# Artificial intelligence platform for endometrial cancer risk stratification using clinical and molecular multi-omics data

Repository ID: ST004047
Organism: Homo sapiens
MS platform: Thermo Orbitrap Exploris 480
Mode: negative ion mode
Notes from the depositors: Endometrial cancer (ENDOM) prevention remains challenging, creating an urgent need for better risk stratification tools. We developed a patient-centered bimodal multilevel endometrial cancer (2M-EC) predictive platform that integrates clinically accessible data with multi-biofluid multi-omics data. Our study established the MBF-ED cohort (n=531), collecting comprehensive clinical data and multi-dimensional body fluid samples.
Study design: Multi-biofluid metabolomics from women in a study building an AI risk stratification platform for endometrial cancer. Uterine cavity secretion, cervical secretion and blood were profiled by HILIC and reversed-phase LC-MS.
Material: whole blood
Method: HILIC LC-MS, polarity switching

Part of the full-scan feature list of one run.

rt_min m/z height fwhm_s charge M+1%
2.98 197.973 9.1e5 41 - -
2.98 320.268 9.1e5 13 - -
2.98 293.054 7.4e5 9 - -
2.98 477.395 7.4e5 12 - -
2.98 790.540 7.3e5 10 - -
2.98 266.922 7.2e5 7 - -
2.98 583.457 6.6e5 11 - -
2.98 409.332 5.9e5 10 - -
2.98 617.477 5.3e5 5 - -
2.99 112.052 7.7e6 8 - -
2.99 341.270 2.9e6 10 1 27
2.99 148.028 2.1e6 9 - -
2.99 397.223 1.3e6 7 - -
2.99 559.398 1.1e6 15 1 46
2.99 286.925 1.1e6 9 - -
2.99 137.892 8.2e5 14 - -
2.99 150.025 7.8e5 9 - -
2.99 217.012 7.2e5 7 - -
2.99 85.029 6.1e5 17 - -
2.99 499.656 6.0e5 6 - -
2.99 126.987 4.8e5 11 - -
3.01 113.024 3.3e6 18 - -
3.01 482.357 2.9e6 11 - -
3.01 553.410 2.6e6 12 - -
3.01 432.311 1.9e6 6 1 29
3.01 72.943 1.8e6 43 - -
3.01 205.070 1.8e6 13 - -
3.01 158.021 1.7e6 7 - -
3.01 735.521 1.5e6 10 - -
3.01 295.228 1.0e6 19 - -
3.01 450.367 9.9e5 12 - -
3.01 293.212 7.1e5 14 - -
3.01 470.393 7.0e5 11 - -
3.01 513.272 7.0e5 13 - -
3.01 265.217 6.3e5 9 - -
3.01 469.226 6.2e5 18 - -
3.01 531.441 6.2e5 15 - -
3.01 123.949 5.6e5 13 - -
3.02 513.416 3.8e6 11 1 35
3.02 319.264 2.7e6 13 - -
3.02 140.976 2.4e6 42 - -
3.02 197.808 2.4e6 5 - -
3.02 457.353 2.2e6 17 - -
3.02 425.364 1.6e6 12 - -
3.02 333.207 1.5e6 11 - -
3.02 199.805 1.3e6 6 - -
3.02 193.979 1.3e6 43 - -
3.02 165.067 9.1e5 29 - -
3.02 451.379 8.0e5 12 - -
3.02 361.275 6.3e5 12 - -
3.02 350.242 5.9e5 13 - -
3.02 410.299 5.0e5 10 - -
3.03 347.295 1.2e6 11 - -
3.03 391.321 5.6e5 11 - -
3.04 115.015 2.5e6 8 - -
3.04 399.327 2.1e6 24 1 32
3.04 201.027 1.4e6 7 - -
3.04 945.010 7.7e5 15 2 59
3.04 375.120 6.7e5 11 - -
3.04 1052.015 5.1e5 10 - -
3.05 142.973 2.3e6 42 - -
3.05 193.070 1.2e6 16 - -
3.05 471.242 5.1e5 17 - -
3.06 280.622 2.6e6 6 2 28
3.06 70.946 2.2e6 44 - -
3.06 195.976 1.5e6 42 - -
3.07 89.970 1.1e6 43 - -
3.12 540.264 9.5e5 5 - -
3.15 94.925 7.5e6 3 - -
3.18 401.306 8.6e5 9 - -
3.22 114.031 3.8e6 8 - -
3.22 463.308 1.6e6 10 - -
3.22 509.289 1.0e6 5 1 27
3.23 97.004 3.0e6 8 - -
3.23 383.293 8.2e5 5 - -
3.23 140.010 4.8e5 7 - -
3.23 427.358 4.8e5 9 - -
3.24 507.273 8.3e5 5 1 34
3.24 411.203 6.8e5 6 - -
3.26 126.905 3.4e6 3 - -
3.31 457.354 3.1e6 6 1 28
3.31 295.228 1.5e6 11 1 19
3.31 430.296 1.2e6 6 1 36
3.31 465.286 9.5e5 5 - -
3.31 375.327 5.1e5 7 - -
3.32 449.254 2.4e6 7 - -
3.32 164.058 1.1e6 7 - -
3.33 556.297 7.2e5 5 - -
3.34 345.280 1.6e6 8 1 26
3.34 687.544 8.9e5 4 - -
3.35 329.190 5.6e6 5 1 17
3.35 685.529 1.8e6 4 1 43
3.35 735.521 1.3e6 4 - -
3.36 432.312 2.3e6 6 1 31
3.36 130.087 5.3e5 6 - -
3.39 943.015 5.3e5 8 - -
3.42 481.281 4.5e6 6 1 28
3.42 236.093 3.0e6 6 1 15
3.42 613.505 9.6e5 6 1 36
3.43 485.385 2.3e6 7 1 35
3.43 397.223 2.1e6 6 1 18
3.43 943.513 5.6e5 9 - -
3.43 554.324 5.3e5 7 - -
3.44 124.991 5.4e6 15 - -
3.44 435.134 4.0e6 6 1 28
3.44 187.007 3.2e6 3 - -
3.44 195.811 2.1e6 4 - -
3.44 172.991 2.1e6 3 - -
3.44 162.839 1.8e6 3 - -
3.44 375.120 1.1e6 4 - -
3.44 391.144 1.1e6 5 - -
3.44 315.175 8.2e5 5 - -
3.44 713.559 7.9e5 5 1 63
3.44 495.260 7.0e5 3 - -
3.44 192.062 4.9e5 4 - -
3.44 277.156 4.8e5 6 - -
3.45 514.307 1.3e6 3 - -
3.45 763.553 6.0e5 5 - -
3.46 177.078 8.6e5 6 - -
3.46 838.005 8.0e5 10 1 64
3.46 462.989 6.7e5 9 - -
3.46 944.012 6.6e5 7 - -
3.46 221.068 6.5e5 5 - -
3.47 75.009 4.9e6 13 - -
3.47 685.528 4.5e6 5 1 44
3.47 687.543 2.7e6 6 1 41
3.47 735.521 2.5e6 6 1 51
3.47 116.035 2.4e6 23 - -
3.47 487.326 1.9e6 5 1 34
3.47 564.435 5.8e5 9 - -
3.48 148.077 1.9e6 6 - -
3.48 737.536 1.4e6 5 1 52
3.48 219.078 8.2e5 5 - -
3.48 837.007 5.5e5 9 2 75
3.49 117.019 3.1e6 17 - -
3.49 119.035 1.6e6 19 - -
3.49 105.019 1.3e6 19 - -
3.49 288.778 1.1e6 33 - -
3.49 310.116 7.1e5 7 - -
3.49 330.481 5.7e5 17 - -
3.50 202.108 3.3e6 3 - -
3.50 206.082 2.8e6 3 - -
3.50 457.353 2.1e6 7 - -
3.50 709.505 7.1e5 3 - -
3.52 187.007 7.3e6 3 - -
3.52 602.302 5.6e6 3 - -
3.52 197.808 3.1e6 7 - -
3.52 427.180 2.0e6 4 - -
3.52 475.327 1.9e6 3 - -
3.52 204.067 1.7e6 3 - -
3.52 325.238 1.3e6 6 - -
3.52 293.212 1.1e6 11 - -
3.52 316.166 1.0e6 3 - -
3.52 389.306 7.1e5 9 - -
3.53 275.104 2.7e6 3 - -
3.53 179.144 2.0e6 3 - -
3.53 112.986 2.0e6 23 - -
3.53 469.227 1.5e6 4 - -
3.53 116.072 1.3e6 4 - -
3.53 604.297 1.3e6 3 - -
3.53 255.114 1.1e6 8 - -
3.53 659.512 9.8e5 4 - -
3.53 142.051 9.6e5 15 - -
3.53 131.035 8.9e5 18 - -
3.53 391.249 8.2e5 4 - -
3.53 198.088 6.4e5 4 - -
3.54 349.238 3.3e6 5 - -
3.54 288.620 3.0e6 4 - -
3.54 140.035 2.5e6 4 - -
3.54 337.238 2.2e6 5 - -
3.54 549.379 1.9e6 7 - -
3.54 185.118 1.8e6 6 - -
3.54 401.102 1.7e6 5 - -
3.54 203.129 1.5e6 5 - -
3.54 409.296 1.4e6 5 - -
3.54 363.254 1.4e6 7 - -
3.54 375.254 1.0e6 5 - -
3.54 72.993 1.0e6 21 - -
3.54 263.140 8.9e5 4 - -
3.54 201.113 5.8e5 7 - -
3.55 479.338 8.2e6 7 - -
3.55 507.367 6.4e6 7 1 23
3.55 188.035 5.8e6 3 - -
3.55 79.957 5.6e6 5 - -
3.55 471.242 5.3e6 3 1 25
3.55 505.351 5.3e6 5 1 18
3.55 163.040 4.6e6 3 - -
3.55 187.088 4.4e6 3 - -
3.55 128.035 3.9e6 9 - -
3.55 407.280 3.7e6 5 1 34
3.55 144.045 3.5e6 3 - -
3.55 323.223 2.4e6 6 - -
3.55 635.380 2.4e6 5 - -
3.55 193.062 2.3e6 3 - -
3.55 361.275 2.2e6 7 - -
3.55 477.322 2.2e6 6 1 43
3.55 299.223 2.2e6 5 - -
3.55 297.207 2.1e6 5 - -
3.55 99.926 2.0e6 5 - -
3.55 473.312 1.9e6 5 - -
